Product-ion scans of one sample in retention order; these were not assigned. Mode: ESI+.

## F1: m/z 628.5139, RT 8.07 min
mz | 85.104 | 89.062 | 105.035 | 127.153 | 133.089 | 141.165 | 167.108 | 177.118 | 197.234 | 221.142 | 283.184 | 325.209 | 326.210 | 333.178 | 371.240 | 415.267 | 611.485 | 612.500 | 625.044 | 625.442 | 626.423 | 628.513
RelativeIntensity | 14 | 55 | 9 | 12 | 100 | 11 | 10 | 41 | 11 | 15 | 8 | 55 | 11 | 13 | 8 | 18 | 23 | 9 | 16 | 11 | 12 | 20

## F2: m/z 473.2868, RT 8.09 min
mz | 89.026 | 113.026 | 135.123 | 139.006 | 145.089 | 147.120 | 157.018 | 158.017 | 169.089 | 185.012 | 203.023 | 213.008 | 231.018 | 251.052 | 261.116 | 285.248 | 307.118 | 363.184 | 411.336 | 417.208 | 455.340 | 471.342
RelativeIntensity | 12 | 22 | 6 | 9 | 11 | 5 | 12 | 5 | 6 | 21 | 12 | 8 | 5 | 27 | 9 | 5 | 30 | 28 | 7 | 5 | 5 | 100

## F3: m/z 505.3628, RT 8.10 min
mz | 101.063 | 501.387 | 502.391 | 503.394 | 505.363
RelativeIntensity | 2 | 4 | 100 | 31 | 65

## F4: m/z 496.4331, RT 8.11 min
mz | 85.103 | 89.062 | 111.118 | 133.090 | 134.093 | 177.116 | 251.037 | 269.142 | 283.180 | 329.092 | 365.201 | 366.209 | 367.199 | 385.155 | 386.161 | 393.198 | 441.221 | 442.226 | 479.410 | 493.357 | 494.347 | 494.576
RelativeIntensity | 5 | 31 | 3 | 37 | 3 | 19 | 4 | 7 | 8 | 7 | 34 | 11 | 3 | 44 | 8 | 13 | 100 | 26 | 5 | 7 | 5 | 26

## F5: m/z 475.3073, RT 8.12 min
mz | 113.027 | 139.005 | 147.120 | 157.017 | 185.013 | 213.008 | 251.053 | 252.055 | 269.064 | 307.117 | 308.121 | 325.127 | 363.181 | 364.185 | 419.243 | 420.247 | 472.345 | 473.338
RelativeIntensity | 2 | 7 | 3 | 3 | 5 | 3 | 81 | 11 | 2 | 100 | 18 | 3 | 95 | 23 | 9 | 4 | 2 | 2

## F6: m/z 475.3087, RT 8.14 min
mz | 139.007 | 147.120 | 251.053 | 252.056 | 269.063 | 307.117 | 308.120 | 325.130 | 363.182 | 364.184 | 365.186 | 419.245 | 420.247
RelativeIntensity | 2 | 2 | 78 | 10 | 2 | 100 | 16 | 2 | 93 | 22 | 3 | 9 | 3

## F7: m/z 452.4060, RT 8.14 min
mz | 81.075 | 89.062 | 97.105 | 133.088 | 177.116 | 239.159 | 305.250 | 307.273 | 389.352 | 417.346 | 435.373 | 449.314 | 450.327
RelativeIntensity | 17 | 100 | 21 | 74 | 36 | 39 | 19 | 22 | 23 | 45 | 21 | 65 | 24

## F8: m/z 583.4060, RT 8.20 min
mz | 133.086 | 175.139 | 180.995 | 235.005 | 244.989 | 259.068 | 263.000 | 264.005 | 267.165 | 277.081 | 295.088 | 319.062 | 323.082 | 331.218 | 389.267 | 447.303 | 505.352 | 558.031 | 580.398 | 580.901 | 581.380 | 583.408
RelativeIntensity | 2 | 3 | 7 | 4 | 4 | 2 | 13 | 5 | 3 | 3 | 2 | 2 | 2 | 2 | 2 | 4 | 2 | 2 | 3 | 2 | 2 | 100

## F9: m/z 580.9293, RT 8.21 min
mz | 152.998 | 162.983 | 180.994 | 191.016 | 199.006 | 216.995 | 219.010 | 235.006 | 237.059 | 244.990 | 263.001 | 264.005 | 275.075 | 281.012 | 291.068 | 293.121 | 319.065 | 337.080 | 347.134 | 375.129 | 393.140 | 449.204
RelativeIntensity | 6 | 7 | 49 | 4 | 11 | 8 | 11 | 34 | 10 | 21 | 100 | 11 | 5 | 4 | 4 | 6 | 17 | 3 | 3 | 6 | 8 | 8

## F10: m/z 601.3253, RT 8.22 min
mz | 177.034 | 179.073 | 215.051 | 259.040 | 260.044 | 315.104 | 316.107 | 371.132 | 397.111 | 427.196 | 443.191 | 445.205 | 471.186 | 472.190 | 499.254 | 500.259 | 501.270 | 527.250 | 528.252 | 545.261 | 546.264 | 601.325
RelativeIntensity | 3 | 12 | 1 | 15 | 1 | 38 | 5 | 1 | 1 | 1 | 4 | 2 | 10 | 2 | 10 | 2 | 5 | 15 | 4 | 15 | 4 | 100

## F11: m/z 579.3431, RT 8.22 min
mz | 152.998 | 162.983 | 180.994 | 191.015 | 199.005 | 216.995 | 219.011 | 235.005 | 236.008 | 237.058 | 244.990 | 263.001 | 264.005 | 275.075 | 281.013 | 291.069 | 293.122 | 319.065 | 337.077 | 375.128 | 393.141 | 449.202
RelativeIntensity | 7 | 7 | 45 | 3 | 8 | 7 | 8 | 33 | 3 | 10 | 21 | 100 | 9 | 3 | 4 | 4 | 3 | 15 | 3 | 6 | 7 | 8

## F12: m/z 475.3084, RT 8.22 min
mz | 127.041 | 147.120 | 153.021 | 199.027 | 217.039 | 251.052 | 252.055 | 269.060 | 307.116 | 308.120 | 325.124 | 363.181 | 364.184 | 365.187 | 419.244 | 472.348
RelativeIntensity | 2 | 4 | 4 | 12 | 6 | 88 | 11 | 2 | 100 | 21 | 2 | 90 | 20 | 3 | 10 | 2

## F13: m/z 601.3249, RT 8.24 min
mz | 159.022 | 177.033 | 179.072 | 215.050 | 241.030 | 259.040 | 260.043 | 315.104 | 316.107 | 427.195 | 443.191 | 445.205 | 471.186 | 472.189 | 499.255 | 500.258 | 501.271 | 527.251 | 528.253 | 545.262 | 546.265 | 601.326
RelativeIntensity | 1 | 3 | 15 | 1 | 1 | 16 | 1 | 40 | 5 | 2 | 4 | 2 | 10 | 2 | 12 | 3 | 4 | 16 | 4 | 17 | 4 | 100

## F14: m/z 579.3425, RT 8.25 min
mz | 152.998 | 162.983 | 180.994 | 191.015 | 199.005 | 216.995 | 219.011 | 235.006 | 236.009 | 237.058 | 244.990 | 263.001 | 264.005 | 275.074 | 281.012 | 291.070 | 293.121 | 319.065 | 337.076 | 375.129 | 393.141 | 449.204
RelativeIntensity | 7 | 8 | 47 | 3 | 9 | 8 | 8 | 34 | 3 | 9 | 20 | 100 | 9 | 3 | 4 | 4 | 3 | 14 | 3 | 5 | 5 | 6

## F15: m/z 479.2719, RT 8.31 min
mz | 135.122 | 251.050 | 252.060 | 253.057 | 307.123 | 308.118 | 309.122 | 363.181 | 364.182 | 367.148 | 423.209 | 424.211 | 425.211 | 463.335 | 476.348 | 477.348 | 479.273
RelativeIntensity | 2 | 10 | 5 | 3 | 3 | 7 | 2 | 3 | 9 | 8 | 36 | 8 | 3 | 4 | 3 | 5 | 100

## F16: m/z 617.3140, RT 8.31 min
mz | 269.141 | 317.180 | 331.964 | 351.967 | 371.165 | 393.977 | 413.988 | 415.983 | 431.119 | 455.995 | 457.994 | 476.006 | 477.999 | 487.186 | 505.199 | 540.019 | 558.028 | 561.256 | 562.262 | 614.446 | 615.447 | 617.320
RelativeIntensity | 15 | 10 | 8 | 8 | 6 | 16 | 8 | 11 | 16 | 17 | 6 | 19 | 32 | 8 | 8 | 85 | 26 | 23 | 8 | 10 | 10 | 100

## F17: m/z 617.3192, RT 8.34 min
mz | 179.072 | 259.039 | 269.142 | 275.035 | 315.103 | 331.099 | 331.962 | 333.116 | 389.178 | 393.984 | 413.986 | 415.980 | 455.997 | 476.008 | 477.999 | 515.248 | 540.018 | 543.244 | 558.029 | 561.254 | 615.447 | 617.320
RelativeIntensity | 9 | 15 | 20 | 4 | 25 | 5 | 4 | 5 | 12 | 6 | 5 | 4 | 7 | 8 | 13 | 5 | 40 | 7 | 10 | 11 | 5 | 100

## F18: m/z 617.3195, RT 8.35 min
mz | 177.034 | 179.072 | 259.040 | 269.142 | 275.036 | 315.104 | 316.107 | 331.099 | 333.116 | 389.180 | 393.980 | 413.986 | 415.981 | 455.996 | 476.003 | 477.999 | 487.184 | 540.017 | 543.245 | 558.031 | 561.256 | 617.320
RelativeIntensity | 4 | 11 | 11 | 23 | 8 | 33 | 4 | 6 | 5 | 10 | 6 | 4 | 3 | 5 | 7 | 11 | 4 | 25 | 7 | 8 | 9 | 100

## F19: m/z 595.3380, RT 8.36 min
mz | 89.025 | 99.010 | 145.090 | 152.999 | 155.073 | 162.984 | 173.084 | 180.994 | 181.998 | 196.990 | 199.005 | 237.058 | 253.053 | 278.996 | 297.006 | 311.133 | 353.073 | 409.135 | 410.138 | 592.402 | 593.358 | 593.429
RelativeIntensity | 12 | 35 | 9 | 19 | 26 | 22 | 10 | 100 | 5 | 7 | 35 | 14 | 7 | 11 | 7 | 5 | 8 | 20 | 6 | 5 | 5 | 5

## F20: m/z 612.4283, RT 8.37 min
mz | 99.010 | 117.094 | 175.140 | 180.995 | 199.005 | 209.063 | 237.056 | 259.041 | 265.124 | 269.143 | 275.033 | 283.270 | 315.105 | 317.180 | 353.067 | 389.177 | 409.136 | 561.254 | 609.346 | 609.420 | 610.351 | 612.429
RelativeIntensity | 5 | 3 | 3 | 10 | 3 | 3 | 2 | 4 | 2 | 7 | 2 | 5 | 8 | 4 | 3 | 3 | 3 | 4 | 5 | 2 | 3 | 100

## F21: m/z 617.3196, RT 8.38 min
mz | 167.072 | 179.073 | 259.040 | 269.142 | 275.036 | 315.104 | 331.099 | 333.117 | 351.151 | 389.179 | 393.980 | 413.984 | 455.996 | 476.003 | 477.999 | 487.179 | 540.016 | 543.246 | 558.029 | 561.254 | 613.930 | 617.319
RelativeIntensity | 6 | 12 | 15 | 23 | 7 | 30 | 7 | 5 | 4 | 12 | 8 | 5 | 8 | 6 | 12 | 4 | 37 | 8 | 12 | 10 | 4 | 100

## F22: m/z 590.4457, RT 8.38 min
mz | 87.046 | 99.084 | 108.088 | 115.079 | 117.094 | 143.037 | 157.126 | 175.135 | 180.994 | 189.045 | 209.062 | 227.096 | 233.178 | 245.106 | 265.128 | 379.220 | 397.228 | 411.371 | 533.258 | 587.357 | 587.425 | 588.430
RelativeIntensity | 7 | 9 | 6 | 7 | 24 | 6 | 5 | 12 | 12 | 5 | 25 | 6 | 8 | 6 | 12 | 13 | 12 | 5 | 6 | 10 | 100 | 45

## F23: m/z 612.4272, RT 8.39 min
mz | 117.093 | 167.072 | 175.134 | 177.034 | 179.072 | 180.993 | 199.007 | 209.061 | 265.128 | 269.142 | 283.269 | 315.103 | 317.177 | 331.101 | 389.180 | 543.251 | 561.257 | 609.341 | 609.423 | 609.924 | 610.349 | 612.428
RelativeIntensity | 5 | 2 | 2 | 2 | 4 | 6 | 2 | 2 | 3 | 5 | 4 | 7 | 2 | 2 | 3 | 2 | 3 | 4 | 4 | 2 | 3 | 100

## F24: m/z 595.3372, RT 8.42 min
mz | 89.027 | 89.062 | 99.012 | 117.022 | 117.094 | 133.090 | 152.997 | 155.074 | 162.983 | 173.087 | 177.116 | 180.994 | 181.997 | 199.005 | 237.059 | 262.999 | 279.000 | 297.010 | 353.069 | 409.138 | 581.474 | 593.414
RelativeIntensity | 9 | 17 | 40 | 6 | 6 | 10 | 19 | 22 | 21 | 6 | 6 | 100 | 8 | 27 | 7 | 10 | 9 | 9 | 13 | 10 | 7 | 15

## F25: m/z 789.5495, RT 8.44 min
mz | 133.088 | 184.077 | 185.083 | 309.286 | 310.288 | 311.289 | 337.111 | 365.144 | 445.244 | 477.353 | 551.333 | 552.331 | 769.587 | 786.533 | 786.612 | 787.446 | 787.523 | 787.571 | 789.550
RelativeIntensity | 1 | 10 | 1 | 4 | 5 | 1 | 1 | 2 | 1 | 1 | 4 | 1 | 1 | 1 | 1 | 1 | 1 | 1 | 100

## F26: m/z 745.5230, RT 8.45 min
mz | 133.089 | 184.078 | 309.286 | 310.291 | 311.293 | 337.112 | 743.500 | 743.546 | 745.523
RelativeIntensity | 1 | 1 | 2 | 3 | 1 | 1 | 1 | 1 | 100

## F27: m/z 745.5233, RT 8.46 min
mz | 184.079 | 309.286 | 310.289 | 311.292 | 743.486 | 745.523
RelativeIntensity | 1 | 2 | 3 | 1 | 1 | 100

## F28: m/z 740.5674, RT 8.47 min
mz | 89.063 | 133.090 | 177.114 | 309.286 | 310.289 | 311.288 | 337.116 | 353.311 | 723.535 | 737.500 | 740.567
RelativeIntensity | 4 | 9 | 3 | 100 | 24 | 2 | 3 | 3 | 2 | 4 | 4

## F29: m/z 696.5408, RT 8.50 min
mz | 89.062 | 133.089 | 177.116 | 309.286 | 310.287 | 311.296 | 353.314 | 679.507 | 693.422 | 693.476
RelativeIntensity | 5 | 6 | 3 | 100 | 21 | 2 | 4 | 2 | 3 | 6

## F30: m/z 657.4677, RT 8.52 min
mz | 309.287 | 310.291 | 311.294 | 339.125 | 655.452 | 657.467
RelativeIntensity | 2 | 2 | 2 | 1 | 1 | 100

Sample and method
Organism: Homo sapiens
Instrument: maXis
Preparation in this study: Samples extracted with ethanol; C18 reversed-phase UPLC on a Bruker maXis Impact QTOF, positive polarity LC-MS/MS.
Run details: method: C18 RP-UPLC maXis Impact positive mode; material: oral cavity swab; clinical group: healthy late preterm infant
